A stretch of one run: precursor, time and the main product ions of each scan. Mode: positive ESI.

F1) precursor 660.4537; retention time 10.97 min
88.0753 100;
89.0792 5;
267.1748 5;
277.1591 3;
295.1697 86;
296.1732 19;
313.1817 6;
355.1901 12;
356.1934 4;
660.4448 6

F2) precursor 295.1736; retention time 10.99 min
185.1346 11;
188.1197 19;
211.1124 8;
225.1263 11;
249.1629 10;
253.1566 8;
267.1731 35;
268.1790 7;
277.1596 24;
295.1697 100

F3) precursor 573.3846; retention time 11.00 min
225.1285 3;
267.1743 12;
268.1834 3;
277.1595 9;
295.1701 100;
296.1728 26;
297.1731 3;
313.1797 14;
355.1887 4

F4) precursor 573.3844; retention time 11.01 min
225.1268 3;
239.1052 2;
239.1807 3;
253.1222 2;
267.1745 9;
277.1587 7;
295.1696 100;
296.1728 21;
313.1785 11;
355.1881 4

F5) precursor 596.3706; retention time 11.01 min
295.1691 3;
296.1725 3;
297.1771 3;
335.1619 100;
336.1650 25;
337.1700 4;
395.1828 78;
396.1857 19;
397.1901 3;
596.3626 36

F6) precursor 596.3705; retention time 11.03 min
295.1691 3;
296.1759 2;
297.1740 2;
335.1624 100;
336.1648 24;
337.1677 3;
395.1830 77;
396.1855 19;
397.1902 2

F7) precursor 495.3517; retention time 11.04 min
183.1746 41;
239.1063 11;
257.1179 20;
259.2423 43;
260.2466 11;
267.1753 12;
277.1581 13;
295.1695 100;
296.1716 15;
313.1792 37

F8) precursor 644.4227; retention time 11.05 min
161.0956 14;
247.1548 14;
265.1598 25;
275.1362 15;
283.1708 21;
293.1529 52;
295.1656 14;
311.1628 100;
312.1641 19;
329.1745 18

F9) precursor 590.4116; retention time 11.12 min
225.1270 2;
267.1747 9;
277.1590 6;
295.1701 100;
296.1731 24;
297.1768 3;
313.1797 11;
314.1836 3;
355.1901 8;
356.1917 2

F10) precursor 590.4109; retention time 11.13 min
225.1289 3;
267.1744 8;
277.1588 6;
278.1631 2;
295.1700 100;
296.1730 24;
297.1752 2;
313.1797 12;
314.1825 4;
355.1905 8

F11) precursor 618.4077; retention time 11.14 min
211.1140 5;
237.1260 8;
267.1759 17;
277.1581 18;
295.1697 100;
296.1729 19;
313.1786 24;
337.1799 6;
355.1876 8;
481.3295 8

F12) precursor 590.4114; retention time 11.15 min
225.1273 3;
239.1803 3;
267.1736 11;
277.1589 6;
295.1698 100;
296.1727 23;
297.1748 3;
313.1801 19;
314.1829 5;
355.1895 8

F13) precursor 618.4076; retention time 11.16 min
225.1288 7;
237.1281 8;
239.1072 6;
267.1737 23;
277.1579 17;
295.1693 100;
296.1710 19;
313.1791 24;
355.1906 8;
481.3284 7

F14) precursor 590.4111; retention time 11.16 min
225.1271 3;
267.1748 10;
277.1577 8;
295.1696 100;
296.1718 24;
297.1761 2;
313.1793 19;
314.1831 6;
355.1903 8

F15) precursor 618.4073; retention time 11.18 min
161.0600 7;
237.1266 8;
267.1744 22;
277.1581 20;
295.1687 100;
296.1719 23;
313.1795 26;
337.1791 9;
355.1887 8;
481.3305 8

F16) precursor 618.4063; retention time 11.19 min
237.1281 8;
239.1058 7;
267.1737 21;
277.1587 18;
295.1693 100;
296.1729 23;
313.1793 25;
337.1793 8;
355.1885 8;
481.3293 9

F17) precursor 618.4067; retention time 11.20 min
225.1285 7;
237.1286 10;
267.1740 21;
277.1578 20;
295.1698 100;
296.1731 22;
313.1802 24;
337.1792 7;
355.1873 8;
481.3290 8

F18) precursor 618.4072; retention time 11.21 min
237.1289 7;
253.1223 7;
267.1747 19;
277.1575 18;
295.1695 100;
296.1730 22;
313.1793 25;
337.1810 7;
355.1903 8;
481.3295 8

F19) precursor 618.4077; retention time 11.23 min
237.1276 8;
239.1071 8;
267.1736 21;
277.1581 17;
295.1693 100;
296.1717 21;
313.1796 27;
337.1781 8;
355.1913 10;
481.3290 9

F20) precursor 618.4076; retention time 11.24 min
237.1272 10;
249.1654 7;
267.1744 23;
277.1580 19;
295.1691 100;
296.1731 23;
313.1779 23;
337.1810 7;
355.1934 8;
481.3290 7

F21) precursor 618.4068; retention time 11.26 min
225.1278 7;
239.1018 7;
249.1652 6;
267.1758 20;
277.1590 16;
295.1692 100;
296.1723 20;
313.1784 24;
337.1770 10;
355.1878 9

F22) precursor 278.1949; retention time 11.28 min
84.0786 6;
91.0528 17;
105.0686 22;
117.0691 44;
149.0238 90;
155.0853 22;
179.0883 6;
191.0871 23;
233.1324 100;
234.1349 30

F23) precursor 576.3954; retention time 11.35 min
225.1292 4;
253.1222 4;
267.1742 14;
277.1581 5;
285.1848 3;
295.1688 34;
296.1712 8;
313.1796 100;
314.1833 21;
355.1901 3

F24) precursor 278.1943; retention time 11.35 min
84.0771 6;
91.0573 21;
105.0697 29;
117.0687 33;
149.0235 73;
155.0859 8;
191.0854 23;
205.0963 11;
233.1334 100;
234.1371 14

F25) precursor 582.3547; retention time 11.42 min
201.0515 5;
307.1660 4;
313.1786 6;
335.1613 49;
336.1640 12;
395.1825 100;
396.1864 25;
397.1834 4;
521.3209 15;
582.3460 64

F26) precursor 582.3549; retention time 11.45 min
307.1666 5;
313.1800 3;
335.1616 59;
336.1636 11;
395.1828 100;
396.1865 27;
397.1920 4;
521.3221 17;
522.3212 6;
582.3465 70

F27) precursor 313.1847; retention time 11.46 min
123.0807 8;
207.1169 7;
211.1132 6;
225.1269 11;
267.1739 12;
277.1590 7;
285.1831 7;
295.1692 27;
296.1732 7;
313.1800 100

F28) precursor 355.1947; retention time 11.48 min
225.1261 4;
253.1228 4;
267.1758 21;
277.1602 4;
295.1707 35;
296.1791 8;
313.1776 10;
327.1951 4;
339.3267 4;
355.1904 100

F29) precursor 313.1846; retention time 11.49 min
123.0803 8;
207.1171 7;
211.1112 6;
225.1274 8;
253.1227 7;
267.1743 12;
277.1560 7;
295.1684 28;
296.1727 7;
313.1801 100

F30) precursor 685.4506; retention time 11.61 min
191.1798 20;
207.1771 9;
221.2283 9;
295.1700 7;
411.3970 46;
412.3964 11;
429.4099 100;
430.4102 19;
446.4353 9;
685.4473 11

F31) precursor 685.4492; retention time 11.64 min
137.1320 5;
191.1802 19;
207.1740 4;
221.2283 6;
411.3983 49;
412.4037 11;
429.4091 100;
429.4633 5;
430.4121 28;
446.4336 12

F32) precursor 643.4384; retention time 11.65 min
181.1579 45;
265.1605 29;
275.1351 15;
283.1712 19;
293.1524 60;
311.1647 100;
312.1682 19;
329.1716 22;
509.3285 17;
609.3774 23

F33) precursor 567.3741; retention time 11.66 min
195.1775 4;
211.1161 3;
225.1286 3;
239.1828 2;
267.1752 10;
277.1591 4;
295.1701 100;
296.1729 21;
297.1735 2;
355.1902 6

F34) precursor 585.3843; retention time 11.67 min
195.1749 20;
225.1255 4;
239.1801 3;
267.1751 18;
277.1581 11;
295.1691 100;
296.1721 25;
297.1790 3;
313.1794 17;
355.1907 5

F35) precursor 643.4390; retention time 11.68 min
181.1613 16;
223.1125 23;
265.1617 26;
293.1523 61;
295.1690 32;
311.1624 100;
312.1736 18;
329.1756 15;
510.3168 13;
568.4223 42

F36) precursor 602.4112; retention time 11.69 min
195.1755 18;
196.1783 3;
225.1294 3;
239.1816 2;
267.1759 11;
277.1593 5;
295.1694 100;
296.1730 21;
313.1790 3;
355.1898 7

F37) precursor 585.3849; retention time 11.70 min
97.0993 3;
195.1755 18;
225.1250 5;
267.1741 17;
277.1561 9;
295.1697 100;
295.2165 5;
296.1730 23;
313.1813 11;
355.1900 6

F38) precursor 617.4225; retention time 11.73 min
267.1727 5;
277.1622 5;
279.1818 3;
295.1698 100;
295.2315 4;
296.1720 23;
297.1779 5;
313.1744 6;
355.1883 11;
617.4142 4

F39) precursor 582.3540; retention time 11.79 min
307.1670 4;
313.1802 4;
335.1611 65;
336.1641 13;
395.1808 100;
396.1854 24;
397.1887 6;
521.3207 15;
522.3257 5;
582.3458 63

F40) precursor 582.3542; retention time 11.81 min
295.1688 4;
307.1634 4;
313.1815 5;
335.1608 59;
336.1653 14;
395.1820 100;
396.1844 24;
521.3220 17;
522.3218 5;
582.3455 69

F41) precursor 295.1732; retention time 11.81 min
185.1025 27;
207.1205 40;
211.1209 27;
212.1157 29;
225.1260 81;
239.1091 47;
239.1718 44;
267.1710 100;
277.1556 64;
278.1650 30

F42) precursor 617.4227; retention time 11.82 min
88.0746 7;
267.1718 5;
268.1743 4;
277.1548 6;
295.1694 100;
296.1723 20;
313.1790 13;
314.1809 3;
355.2057 3;
617.4203 4

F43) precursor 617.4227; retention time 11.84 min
88.0747 16;
171.0818 3;
267.1748 12;
277.1589 5;
295.1693 100;
296.1712 17;
297.1834 4;
313.1752 6;
355.1848 6;
617.4178 4

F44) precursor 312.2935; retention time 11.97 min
81.0716 33;
105.0700 32;
123.0799 50;
133.1016 52;
237.1260 35;
245.2273 50;
263.2376 76;
267.1755 41;
277.1608 51;
295.1671 100

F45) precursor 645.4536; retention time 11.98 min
247.1476 10;
265.1578 17;
275.1357 15;
283.1695 15;
293.1527 56;
294.1565 10;
311.1637 100;
312.1680 19;
329.1736 20;
611.3879 9

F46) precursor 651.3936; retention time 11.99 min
333.1414 3;
351.1562 13;
351.1972 2;
352.1569 3;
533.3216 6;
551.3314 61;
551.3994 4;
552.3375 21;
553.3401 2;
651.3851 100

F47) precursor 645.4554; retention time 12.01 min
247.1475 11;
265.1589 23;
275.1378 15;
283.1686 19;
293.1531 50;
295.1691 16;
311.1639 100;
312.1664 14;
329.1755 19;
511.3426 10

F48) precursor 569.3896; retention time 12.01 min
225.1266 2;
253.1570 2;
267.1748 10;
277.1587 5;
295.1700 100;
296.1730 24;
297.1772 2;
313.1807 2;
355.1907 5

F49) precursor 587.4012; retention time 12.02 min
267.1234 5;
267.1753 12;
268.1793 4;
277.1583 7;
285.1332 4;
295.1692 100;
296.1719 23;
313.1788 39;
314.1836 8;
355.1886 4

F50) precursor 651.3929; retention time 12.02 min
295.1649 3;
296.1732 6;
351.1548 17;
351.1886 3;
451.2022 3;
533.3220 3;
551.3316 59;
552.3384 23;
553.3425 3;
651.3862 100

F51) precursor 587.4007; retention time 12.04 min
225.1279 5;
239.1769 3;
267.1743 14;
268.1758 3;
277.1578 7;
295.1701 100;
296.1730 26;
313.1787 12;
314.1845 3;
355.1910 4

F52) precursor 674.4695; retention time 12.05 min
88.0756 100;
89.0785 6;
277.1589 5;
295.1697 92;
296.1736 21;
311.1608 7;
313.1812 8;
355.1906 15;
356.1947 4;
674.4606 7

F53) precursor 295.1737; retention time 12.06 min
183.1165 24;
188.1203 40;
197.1318 24;
207.1163 27;
225.1271 58;
249.1612 30;
253.1561 26;
262.1330 23;
267.1726 100;
277.1582 58

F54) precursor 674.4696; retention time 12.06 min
88.0754 100;
89.0785 4;
267.1760 4;
277.1576 3;
295.1685 81;
296.1732 18;
311.1588 4;
313.1790 6;
355.1889 12;
356.1933 3

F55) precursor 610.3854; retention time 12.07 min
295.1711 3;
296.1718 2;
297.1734 3;
335.1615 100;
336.1647 22;
337.1664 4;
395.1816 76;
396.1851 22;
397.1881 3

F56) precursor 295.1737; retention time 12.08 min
185.1309 9;
188.1237 12;
197.1320 8;
211.1089 7;
225.1264 20;
239.1786 6;
249.1632 8;
267.1742 23;
277.1588 18;
295.1700 100

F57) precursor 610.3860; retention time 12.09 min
335.1615 100;
336.1642 26;
337.1664 3;
395.1825 89;
396.1842 20;
397.1862 4

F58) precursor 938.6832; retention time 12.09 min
740.5941 19;
741.5933 8;
742.5989 7;
758.6039 100;
759.6071 48;
760.6016 31;
761.6052 7;
920.6581 13;
921.6544 7;
922.6638 3

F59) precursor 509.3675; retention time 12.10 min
165.0947 11;
197.1894 27;
253.1613 12;
257.1136 14;
258.1143 9;
267.1698 12;
295.1690 100;
296.1706 17;
297.1886 22;
313.1788 28

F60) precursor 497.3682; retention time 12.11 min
237.1281 4;
241.1214 4;
251.1796 3;
255.1384 6;
269.1902 38;
270.1937 9;
279.1743 17;
280.1767 4;
297.1856 100;
298.1885 24

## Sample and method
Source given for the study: eudicotyledons
MS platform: Maxis II q-TOF
Preparation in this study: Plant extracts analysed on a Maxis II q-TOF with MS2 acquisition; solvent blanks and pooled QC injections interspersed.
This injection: material: stem
Data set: Various plant parts
